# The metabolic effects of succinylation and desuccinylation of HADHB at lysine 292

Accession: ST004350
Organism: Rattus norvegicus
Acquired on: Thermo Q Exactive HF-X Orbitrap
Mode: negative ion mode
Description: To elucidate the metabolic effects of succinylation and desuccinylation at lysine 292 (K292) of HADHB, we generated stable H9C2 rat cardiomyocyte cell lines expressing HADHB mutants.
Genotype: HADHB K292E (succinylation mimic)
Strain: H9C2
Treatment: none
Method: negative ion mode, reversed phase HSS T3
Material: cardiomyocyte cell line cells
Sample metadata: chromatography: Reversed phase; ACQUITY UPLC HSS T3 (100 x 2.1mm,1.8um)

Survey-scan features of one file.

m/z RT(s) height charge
132.8990 333 4.1e5 -
141.0910 334 4.4e6 -
207.0655 334 1.4e6 -
308.1987 334 1.3e6 -
325.1647 334 1.1e6 -
191.1066 334 9.2e5 -
716.7620 334 5.2e5 -
309.1553 334 4.6e5 -
375.0320 334 4.6e5 -
94.9893 334 4.1e5 -
327.2169 335 2.2e6 -
123.0803 335 6.4e5 -
271.1541 335 5.6e5 -
323.1481 335 4.9e5 -
255.1030 335 4.4e5 -
267.1227 335 3.8e5 -
303.0843 335 3.7e5 -
265.1056 335 1.5e6 -
179.0700 335 1.3e6 -
206.1171 335 1.2e6 -
116.9369 335 7.3e5 -
271.1903 335 5.3e5 -
353.0300 335 4.9e5 -
235.9785 335 4.7e5 -
315.0571 336 1.4e6 -
266.1389 336 5.3e5 -
288.2257 336 4.8e5 -
347.0979 336 4.1e5 -
93.0334 336 3.7e5 -
820.5974 337 5.5e5 -
784.4392 337 4.4e5 -
327.1816 337 4.0e5 -
215.1644 338 4.3e6 1
197.0602 338 1.2e6 -
305.0823 338 1.1e6 -
654.7638 338 7.9e5 -
282.2514 338 6.2e5 -
329.1755 338 5.7e5 -
193.1227 338 3.7e5 -
237.1129 338 4.2e6 1
231.1022 338 1.1e6 -
183.1378 338 6.1e5 -
149.0234 338 4.7e5 -
194.9876 338 4.0e5 -
98.9546 338 3.9e5 -
293.1389 338 3.7e5 -
287.2226 339 2.4e6 -
221.1179 339 1.6e6 -
125.0962 339 1.6e6 -
236.1410 339 6.3e5 -
253.0877 339 6.1e5 -
297.1321 339 5.2e5 -
765.5415 339 5.1e5 -
427.0286 339 4.8e5 -
223.0169 339 3.9e5 -
237.1484 340 3.8e6 -
314.1610 340 1.9e6 -
299.0249 340 1.3e6 -
373.0438 340 1.2e6 -
251.1133 340 9.8e5 -
235.0970 340 5.6e5 -
374.0452 340 5.1e5 -
520.2162 340 4.2e5 -
370.0191 341 1.3e6 -
471.2589 341 8.2e5 -
348.2756 341 7.4e5 -
219.1053 341 7.0e5 -
299.1857 341 6.6e5 -
191.0707 341 6.4e5 -
185.1541 341 2.0e6 -
216.8532 341 5.5e5 -
194.0456 341 4.8e5 -
186.1209 341 4.3e5 -
197.9094 341 4.3e5 -
187.1335 342 3.0e6 -
232.1338 342 1.3e6 -
199.8044 342 1.1e6 -
162.8926 342 4.5e5 -
474.6880 342 4.5e5 -
154.8677 342 3.7e5 -
315.0568 343 4.5e6 -
351.0337 343 4.2e6 1
401.3011 343 1.7e6 -
281.1397 343 1.3e6 -
311.1853 343 8.8e5 -
764.6102 343 7.8e5 -
700.5316 343 4.9e5 -
273.4743 343 4.0e5 -
166.0504 344 4.4e6 -
211.0352 344 4.1e6 -
180.1022 344 1.1e6 -
118.9313 344 9.8e5 -
445.1848 344 8.1e5 -
317.0544 344 6.8e5 -
744.5520 344 4.7e5 -
508.3417 344 4.0e5 -
775.5991 344 3.8e5 -
768.5290 344 3.8e5 -
177.0915 344 3.7e6 -
87.0439 344 3.7e6 -
268.1919 344 1.2e6 -
161.0595 344 1.1e6 -
235.1342 344 1.0e6 -
207.1383 344 9.9e5 -
146.0365 344 9.2e5 -
716.5251 344 6.9e5 1
485.6806 344 6.2e5 -
151.0042 344 4.1e5 -
619.2855 344 4.1e5 -
133.0647 344 3.8e5 -
153.0910 345 2.5e6 -
226.1802 345 1.1e6 -
285.1703 345 8.2e5 -
136.8615 345 4.8e5 -
160.9349 345 4.4e5 -
389.2896 345 3.8e5 -
155.0337 345 3.8e5 -
304.2117 346 2.7e6 1
280.1683 346 9.1e5 -
523.2867 346 6.2e5 -
121.0383 346 5.9e5 -
352.0749 346 5.3e5 -
174.0401 346 4.2e5 -
257.2388 346 4.0e5 -
184.0609 346 3.7e5 -
193.0858 347 4.6e6 -
227.1288 347 2.5e6 -
286.2012 347 2.4e6 1
201.9562 347 1.8e6 -
262.1571 347 1.3e6 -
116.9371 347 8.0e5 -
183.1383 347 7.3e5 -
496.2685 347 6.5e5 -
799.5364 347 5.7e5 -
461.6819 347 5.3e5 -
765.5528 347 5.0e5 -
179.1073 347 1.9e6 -
788.5356 347 8.2e5 -
159.9385 347 7.4e5 -
437.2663 347 5.7e5 -
209.1076 347 4.1e5 -
177.0676 347 3.8e5 -
736.5152 347 3.8e5 -
365.2665 347 3.8e5 -
163.0392 348 1.4e6 -
151.0248 348 1.2e6 -
269.1211 348 9.4e5 -
739.5395 348 7.7e5 -
840.5756 348 7.6e5 -
465.3149 348 6.9e5 -
866.5941 348 6.3e5 -
767.5350 348 5.3e5 -
198.9310 348 4.0e5 -
325.2009 348 3.8e5 -
126.0547 348 3.7e5 -
329.2325 349 2.1e6 1
135.8939 349 9.9e5 -
195.0651 349 8.0e5 -
114.0186 349 7.5e5 -
764.5987 349 6.7e5 -
787.5974 349 6.4e5 -
498.2910 349 5.9e5 -
571.2875 349 5.6e5 -
621.3006 349 5.4e5 -
140.0344 349 4.7e5 -
213.1858 349 4.2e5 -
249.1498 349 4.0e5 -
376.1767 350 1.7e6 -
165.0909 350 9.7e5 -
724.5291 350 6.5e5 -
772.5242 350 6.1e5 -
765.5414 350 5.7e5 -
747.5161 350 5.5e5 -
311.2227 350 4.7e5 -
234.1580 350 4.1e5 -
108.9008 350 3.9e5 -
258.1526 350 7.8e5 -
843.5921 350 6.7e5 -
285.2703 350 6.1e5 -
759.5623 350 5.8e5 -
197.1538 351 3.4e6 -
274.2015 351 3.2e6 -
207.1022 351 3.2e6 -
301.1199 351 2.2e6 -
845.6097 351 1.3e6 -
483.2735 351 7.4e5 -
775.5991 351 6.0e5 -
171.9458 351 4.0e5 -
271.1919 351 3.8e5 -
790.5584 352 5.0e6 -
263.1307 352 2.6e6 -
737.5372 352 2.1e6 -
195.1382 352 2.1e6 -
255.1595 352 1.9e6 -
135.0299 353 5.2e6 -
763.5915 353 3.9e6 -
155.0009 353 2.8e6 -
687.5441 353 1.9e6 -
90.0266 353 1.5e6 -
804.5724 353 1.5e6 -
269.2113 353 1.0e6 -
243.0528 353 4.8e6 -
149.0087 353 4.7e6 -
165.0398 353 3.6e6 -
227.0215 353 3.6e6 -
242.0394 353 2.7e6 -
217.0865 353 2.1e6 -
155.8645 353 1.6e6 -
225.0056 353 1.6e6 -
94.9798 353 1.5e6 -
164.0710 353 1.3e6 -
75.0076 353 1.0e6 -
321.0629 354 2.8e6 -
237.0581 354 2.4e6 -
177.0374 354 2.0e6 -
227.2007 354 1.8e6 -
789.6104 354 1.7e6 -
171.0655 354 1.6e6 -
766.5317 354 1.6e6 -
243.0361 354 1.6e6 -
723.5153 354 1.5e6 -
124.0393 354 1.1e6 -
764.6101 354 9.6e5 -
225.1115 354 9.0e5 -
791.5617 355 2.7e6 -
582.3747 355 2.1e6 -
792.5713 356 2.6e6 1
177.0913 356 2.3e6 -
199.1692 356 1.8e6 -
225.1486 356 1.4e6 -
751.5473 356 9.7e5 -
287.2221 356 3.1e6 -
306.0765 356 1.7e6 -
159.0650 356 1.0e6 -
229.0871 357 2.5e6 -
203.1072 357 2.1e6 -
115.0026 357 8.9e5 -
127.0388 357 8.7e5 -
862.5959 358 3.1e6 -
350.1076 358 1.4e6 -
225.0610 358 1.2e6 -
91.7359 359 4.4e6 -
529.2418 359 4.1e6 -
860.6024 359 3.8e6 -
205.9014 359 3.7e6 -
91.6280 359 3.5e6 -
861.5905 359 3.3e6 -
103.0760 359 3.3e6 -
223.1331 359 3.2e6 -
187.1334 359 2.9e6 -
820.5975 359 2.6e6 -
311.1855 359 2.2e6 -
103.0800 359 2.2e6 -
96.9651 359 1.6e6 -
111.8193 359 1.3e6 -
407.2789 359 4.4e6 -
99.9247 359 2.9e6 -
501.3343 359 2.4e6 -
105.0181 359 1.8e6 -
129.0909 359 1.3e6 -
201.9564 359 9.6e5 -
469.2604 360 3.2e6 -
229.1805 360 2.3e6 -
531.2606 360 1.8e6 -
192.1026 360 1.8e6 -
392.1199 360 1.6e6 -
133.0647 361 3.6e6 -
112.0506 362 4.4e6 -
118.9258 362 3.3e6 -
281.2486 362 2.7e6 -
282.2062 362 2.1e6 -
151.0249 362 1.5e6 -
75.0076 362 9.9e5 -
153.8676 363 3.6e6 -
265.1650 363 3.5e6 -
571.2875 363 1.2e6 -
201.1116 363 1.1e6 -
155.0256 363 3.7e6 -
229.1435 363 2.4e6 -
239.1645 363 2.2e6 -
255.1597 363 1.9e6 -
320.0719 363 1.4e6 -
135.0441 363 1.1e6 -
445.1848 363 9.1e5 -
91.0208 363 8.0e5 -
377.0124 364 4.9e6 1
265.1444 364 2.2e6 -
229.2140 364 1.6e6 -
149.0085 364 1.4e6 -
171.0656 364 1.0e6 -
178.9713 364 7.4e5 -
144.0925 365 1.5e6 -
193.0858 365 8.7e5 -
98.0237 365 6.6e5 -
766.5435 365 1.6e6 -
207.1023 365 1.4e6 -
155.0703 365 1.1e6 -
88.0030 365 9.1e5 -
185.0811 365 6.9e5 -
89.0198 365 6.5e5 -
179.1071 365 6.0e5 -
403.2687 365 5.2e5 -
117.0179 366 4.1e6 -
194.1180 366 3.5e6 -
505.2067 366 1.4e6 -
481.1632 366 1.4e6 -
92.9269 366 1.3e6 -
221.0664 366 1.1e6 -
269.1211 366 9.9e5 -
180.0659 366 8.1e5 -
225.0616 366 6.8e5 -
158.0812 366 6.2e5 -
309.1705 367 2.1e6 -
227.1282 367 8.4e5 -
201.9563 367 7.4e5 -
111.0075 367 6.9e5 -
112.9982 367 6.6e5 -
126.9039 367 4.2e5 -
747.5161 368 1.4e6 -
329.2325 368 1.0e6 -
235.1338 368 6.9e5 -
221.1534 369 3.4e6 -
220.1466 369 2.1e6 -
242.1758 369 1.4e6 -
329.1526 369 1.3e6 -
116.9711 369 1.3e6 -
326.1096 369 1.1e6 -
85.0284 369 9.1e5 -
159.0443 369 5.8e5 -
236.9700 369 5.6e5 -
213.1127 369 4.3e5 -
137.0345 369 8.1e5 -
102.0550 369 6.9e5 -
698.5057 369 6.1e5 -
239.0756 370 2.2e6 -
155.8646 370 1.8e6 -
283.1099 370 1.7e6 -
621.3006 370 8.5e5 -
527.2933 370 7.8e5 -
173.1173 370 7.8e5 -
447.1333 370 7.7e5 -
177.0397 370 7.1e5 -
323.1492 371 1.2e6 -
232.9746 371 9.6e5 -
400.2290 371 9.0e5 -
333.1189 371 7.1e5 -
141.0091 371 6.4e5 -
285.1158 371 5.7e5 -
574.3118 371 5.2e5 -
297.2065 371 5.1e5 -
298.1657 371 3.6e6 -
191.1063 371 2.0e6 -
724.5291 371 2.0e6 -
767.5483 371 1.3e6 -
269.1756 371 1.2e6 -
739.5394 371 1.2e6 -
205.0712 371 1.1e6 -
225.0507 371 9.7e5 -
461.6821 371 8.7e5 -
257.0790 371 7.6e5 -
435.2501 371 7.4e5 -
527.2998 371 7.1e5 -
253.2168 371 6.5e5 -
295.1545 371 6.0e5 -
528.3087 371 5.6e5 -
151.0389 371 5.5e5 -
351.1828 372 1.1e6 -
164.0710 372 9.9e5 -
474.6872 372 9.5e5 -
249.1496 372 6.9e5 -
158.0894 372 4.3e5 -
191.0553 372 4.0e5 -
140.0346 372 3.9e5 -
473.2171 373 3.9e6 1
233.1027 373 2.6e6 -
776.5806 373 2.0e6 -
307.1552 373 1.9e6 -
293.1240 373 1.7e6 -
155.0009 373 1.6e6 -
279.2319 373 8.1e5 -
277.0331 373 7.7e5 -
330.1331 373 7.6e5 -
90.9547 373 6.6e5 -
157.0497 373 6.6e5 -
102.0267 373 6.0e5 -
466.1722 373 5.8e5 -
526.2932 374 2.2e6 -
700.5314 374 1.2e6 -
299.2217 374 9.0e5 -
151.0613 374 8.7e5 -
738.5364 374 8.4e5 -
508.3417 374 7.4e5 -
789.5468 374 6.7e5 -
185.1540 374 6.1e5 -
95.0239 374 5.5e5 -
572.2929 374 5.3e5 -
199.0968 374 5.3e5 -
395.2435 374 3.3e6 -
208.0608 374 1.0e6 -
239.0811 374 7.4e5 -
